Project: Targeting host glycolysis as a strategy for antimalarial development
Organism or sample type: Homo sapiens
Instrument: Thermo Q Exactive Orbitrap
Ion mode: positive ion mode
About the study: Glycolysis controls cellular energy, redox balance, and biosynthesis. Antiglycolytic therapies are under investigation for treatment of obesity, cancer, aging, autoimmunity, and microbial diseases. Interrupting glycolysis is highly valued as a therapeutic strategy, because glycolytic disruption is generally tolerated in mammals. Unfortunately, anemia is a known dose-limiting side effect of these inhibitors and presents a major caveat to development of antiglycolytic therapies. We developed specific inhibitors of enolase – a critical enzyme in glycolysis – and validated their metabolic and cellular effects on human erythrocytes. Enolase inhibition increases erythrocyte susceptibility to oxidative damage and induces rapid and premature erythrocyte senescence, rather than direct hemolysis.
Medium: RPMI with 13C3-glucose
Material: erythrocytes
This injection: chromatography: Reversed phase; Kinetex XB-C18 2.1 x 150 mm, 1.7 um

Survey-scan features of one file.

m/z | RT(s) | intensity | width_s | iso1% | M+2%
79.022 | 2 | 1.3e8 | 3 | - | -
79.022 | 4 | 1.3e8 | 6 | - | -
79.022 | 5 | 1.3e8 | 2 | - | -
81.018 | 5 | 6.4e6 | 6 | - | -
81.018 | 12 | 5.8e6 | 3 | - | -
79.022 | 12 | 1.2e8 | 11 | - | -
100.076 | 15 | 1.1e7 | 7 | - | -
100.076 | 16 | 1.1e7 | 9 | - | -
79.022 | 20 | 1.0e8 | 4 | - | -
74.061 | 22 | 1.3e7 | 9 | - | -
79.022 | 24 | 1.0e8 | 8 | - | -
74.061 | 24 | 1.1e7 | 7 | - | -
81.018 | 28 | 4.9e6 | 4 | - | -
79.019 | 36 | 1.4e6 | 17 | - | -
87.005 | 36 | 7.2e5 | 26 | - | -
98.513 | 38 | 5.6e6 | 36 | - | -
131.974 | 38 | 3.4e6 | 35 | 2 | -
74.061 | 41 | 9.4e6 | 3 | - | -
128.951 | 44 | 3.2e6 | 42 | 3 | -
116.972 | 44 | 1.2e6 | 34 | - | -
136.953 | 44 | 1.0e6 | 11 | - | -
107.951 | 44 | 7.3e5 | 35 | - | -
72.938 | 44 | 5.4e5 | 32 | - | -
79.022 | 44 | 9.3e7 | 10 | - | -
113.964 | 44 | 1.4e7 | 35 | 2 | -
141.959 | 44 | 1.4e7 | 15 | 3 | 7
74.061 | 44 | 1.1e7 | 6 | - | -
159.969 | 44 | 7.6e6 | 22 | 3 | 15
182.985 | 44 | 6.0e6 | 28 | 5 | 37
81.018 | 44 | 4.5e6 | 4 | - | -
99.513 | 44 | 2.6e6 | 36 | - | -
130.967 | 44 | 2.1e6 | 36 | - | -
148.977 | 44 | 1.9e6 | 41 | - | -
118.943 | 44 | 1.4e6 | 11 | - | -
139.988 | 44 | 1.3e6 | 34 | - | -
146.961 | 44 | 1.1e6 | 41 | - | -
90.948 | 44 | 1.0e6 | 27 | - | -
89.507 | 44 | 9.9e5 | 30 | - | -
139.963 | 44 | 8.7e5 | 21 | - | -
111.969 | 44 | 8.7e5 | 34 | - | -
186.981 | 44 | 8.6e5 | 33 | - | -
125.961 | 44 | 7.1e5 | 36 | - | -
178.946 | 44 | 6.7e5 | 28 | - | -
157.974 | 44 | 4.9e5 | 21 | - | -
163.965 | 44 | 4.9e5 | 26 | - | -
140.996 | 44 | 4.3e5 | 32 | - | -
140.962 | 44 | 4.2e5 | 27 | - | -
172.977 | 44 | 3.9e5 | 41 | - | -
180.990 | 44 | 3.9e5 | 28 | - | -
117.960 | 44 | 3.9e5 | 35 | - | -
74.061 | 48 | 1.0e7 | 3 | - | -
176.972 | 48 | 1.1e6 | 41 | - | -
88.024 | 48 | 5.0e5 | 40 | - | -
158.961 | 48 | 5.6e6 | 42 | 3 | -
186.956 | 48 | 1.8e6 | 42 | - | -
79.019 | 48 | 1.7e6 | 7 | - | -
135.945 | 48 | 9.0e5 | 32 | - | -
163.940 | 48 | 5.0e5 | 32 | - | -
79.024 | 49 | 6.2e5 | 6 | - | -
154.990 | 50 | 3.8e6 | 27 | 4 | 11
110.021 | 50 | 2.3e6 | 7 | - | -
111.021 | 50 | 1.3e6 | 40 | - | -
171.993 | 50 | 9.1e5 | 40 | - | -
169.977 | 50 | 8.4e5 | 40 | - | -
199.988 | 50 | 7.1e5 | 40 | - | -
112.018 | 50 | 5.2e5 | 34 | - | -
100.511 | 51 | 9.5e5 | 42 | - | -
141.959 | 52 | 1.2e7 | 7 | - | -
115.965 | 52 | 1.3e6 | 36 | - | -
79.022 | 56 | 8.0e7 | 10 | - | -
74.061 | 57 | 1.1e7 | 9 | - | -
141.959 | 57 | 9.7e6 | 5 | - | -
83.038 | 57 | 7.0e5 | 3 | - | -
251.829 | 57 | 4.2e5 | 5 | - | -
82.538 | 58 | 1.4e7 | 3 | 3 | -
94.546 | 58 | 5.5e5 | 3 | - | -
255.939 | 59 | 8.5e5 | 5 | 15 | -
232.923 | 59 | 4.2e5 | 5 | - | -
179.991 | 59 | 4.1e5 | 5 | - | -
128.019 | 60 | 4.3e7 | 4 | 3 | 14
82.538 | 60 | 3.4e7 | 3 | 1 | -
110.009 | 60 | 1.7e7 | 3 | 3 | 14
100.025 | 60 | 1.4e7 | 5 | 2 | 15
71.030 | 60 | 7.7e6 | 5 | - | -
105.004 | 60 | 7.2e6 | 5 | 13 | 15
82.015 | 60 | 6.5e6 | 5 | 12 | 14
129.020 | 60 | 5.4e6 | 4 | 8 | 11
83.537 | 60 | 5.3e6 | 5 | - | -
83.038 | 60 | 4.7e6 | 5 | - | -
86.993 | 60 | 3.4e6 | 4 | 12 | 12
146.030 | 60 | 3.0e6 | 5 | 12 | 14
125.987 | 60 | 2.5e6 | 8 | - | -
111.010 | 60 | 2.2e6 | 4 | - | -
79.019 | 60 | 2.2e6 | 11 | - | -
90.527 | 60 | 1.9e6 | 33 | - | -
165.007 | 60 | 1.9e6 | 5 | 14 | 13
101.031 | 60 | 1.8e6 | 5 | - | -
101.026 | 60 | 1.8e6 | 5 | 11 | -
72.029 | 60 | 1.3e6 | 5 | - | -
132.998 | 60 | 1.2e6 | 5 | - | -
70.014 | 60 | 1.1e6 | 11 | - | -
156.014 | 60 | 1.0e6 | 4 | - | -
71.530 | 60 | 1.0e6 | 5 | - | -
143.997 | 60 | 9.8e5 | 26 | - | -
188.023 | 60 | 9.3e5 | 5 | - | -
84.960 | 60 | 9.2e5 | 7 | - | -
145.035 | 60 | 8.4e5 | 4 | - | -
227.945 | 60 | 7.7e5 | 5 | 18 | -
167.013 | 60 | 7.3e5 | 8 | - | -
146.996 | 60 | 6.7e5 | 5 | - | -
89.524 | 60 | 6.5e5 | 5 | - | -
244.947 | 60 | 6.4e5 | 5 | - | -
102.971 | 60 | 6.1e5 | 7 | - | -
74.531 | 60 | 6.1e5 | 4 | - | -
72.082 | 60 | 5.8e5 | 8 | - | -
252.163 | 60 | 5.4e5 | 6 | 21 | -
77.009 | 60 | 5.2e5 | 5 | - | -
68.983 | 60 | 5.1e5 | 5 | - | -
142.035 | 60 | 5.0e5 | 5 | - | -
168.445 | 60 | 4.9e5 | 6 | - | -
85.089 | 60 | 4.9e5 | 6 | - | -
163.045 | 60 | 4.7e5 | 4 | - | -
81.521 | 60 | 4.3e5 | 15 | - | -
216.951 | 60 | 4.2e5 | 4 | - | -
93.603 | 60 | 4.2e5 | 7 | - | -
221.931 | 60 | 4.1e5 | 4 | - | -
203.077 | 60 | 4.0e5 | 4 | - | -
97.992 | 60 | 4.0e5 | 31 | - | -
151.035 | 60 | 3.0e7 | 4 | 4 | 14
94.046 | 60 | 1.5e7 | 5 | - | -
123.041 | 60 | 1.2e7 | 5 | 4 | 14
242.000 | 60 | 5.1e6 | 4 | 25 | 27
73.533 | 60 | 4.2e6 | 4 | - | -
152.036 | 60 | 3.6e6 | 4 | 11 | 6
218.984 | 60 | 3.4e6 | 4 | 24 | 27
118.035 | 60 | 2.5e6 | 6 | 14 | 15
95.045 | 60 | 2.3e6 | 4 | - | -
83.040 | 60 | 2.3e6 | 5 | - | -
141.051 | 60 | 2.2e6 | 5 | 11 | 13
94.546 | 60 | 1.9e6 | 5 | - | -
124.041 | 60 | 1.5e6 | 4 | - | -
265.016 | 60 | 1.3e6 | 4 | 23 | 28
223.989 | 60 | 1.3e6 | 4 | 23 | 29
94.547 | 60 | 1.1e6 | 5 | - | -
169.046 | 60 | 9.9e5 | 4 | - | -
200.973 | 60 | 9.9e5 | 4 | - | -
91.543 | 60 | 7.5e5 | 7 | - | -
164.067 | 60 | 6.0e5 | 3 | - | -
112.539 | 60 | 5.9e5 | 5 | - | -
192.062 | 60 | 5.2e5 | 3 | - | -
74.033 | 60 | 5.2e5 | 4 | - | -
80.035 | 60 | 4.5e5 | 7 | - | -
215.223 | 61 | 1.6e6 | 8 | 13 | -
112.113 | 61 | 1.6e6 | 8 | - | -
203.223 | 62 | 8.9e6 | 5 | 11 | -
122.925 | 62 | 4.2e6 | 2 | - | -
147.113 | 62 | 2.3e6 | 7 | 7 | -
133.097 | 62 | 1.9e6 | 6 | - | -
116.071 | 62 | 1.6e6 | 6 | - | -
130.086 | 62 | 1.2e6 | 7 | - | -
271.188 | 62 | 8.8e5 | 15 | 14 | -
129.139 | 63 | 3.3e6 | 7 | 8 | -
157.084 | 63 | 1.2e6 | 14 | - | -
146.165 | 63 | 1.1e7 | 7 | 7 | -
272.944 | 63 | 8.0e5 | 5 | - | -
204.957 | 63 | 6.5e5 | 5 | - | -
122.058 | 63 | 5.6e5 | 12 | - | -
320.866 | 64 | 1.7e6 | 5 | 13 | 33
304.892 | 64 | 1.6e6 | 5 | 14 | 29
288.918 | 64 | 1.5e6 | 5 | 14 | 21
239.162 | 64 | 8.6e5 | 12 | 14 | -
236.905 | 64 | 7.9e5 | 5 | 13 | 27
440.867 | 64 | 7.7e5 | 5 | 19 | 29
456.841 | 64 | 7.5e5 | 5 | 19 | 36
372.880 | 64 | 7.1e5 | 5 | 17 | 25
356.906 | 64 | 6.3e5 | 4 | - | -
388.854 | 64 | 6.2e5 | 5 | - | -
158.165 | 64 | 5.5e5 | 10 | - | -
472.816 | 64 | 5.1e5 | 5 | - | -
424.893 | 64 | 4.6e5 | 5 | - | -
508.855 | 64 | 4.3e5 | 4 | - | -
592.816 | 64 | 3.9e5 | 5 | - | -
122.925 | 65 | 3.1e7 | 3 | - | -
173.058 | 65 | 7.4e5 | 10 | - | -
524.829 | 65 | 4.5e5 | 5 | - | -
245.079 | 65 | 4.2e5 | 11 | - | -
261.052 | 66 | 4.3e5 | 10 | - | -
122.925 | 67 | 6.2e7 | 3 | 1 | 15
274.873 | 67 | 3.4e7 | 4 | 3 | 22
258.899 | 67 | 2.2e7 | 5 | 3 | 15
290.847 | 67 | 1.6e7 | 3 | 4 | 27
206.886 | 67 | 1.2e7 | 4 | 3 | 22
190.912 | 67 | 1.1e7 | 5 | 2 | 15
242.925 | 67 | 1.1e7 | 5 | 4 | 8
426.822 | 67 | 7.5e6 | 3 | 5 | 27
494.809 | 67 | 7.4e6 | 4 | 6 | 29
410.848 | 67 | 7.2e6 | 5 | 6 | 21
478.835 | 67 | 5.7e6 | 5 | 7 | 21
510.783 | 67 | 5.3e6 | 3 | 7 | 37
342.861 | 67 | 5.2e6 | 4 | 4 | 22
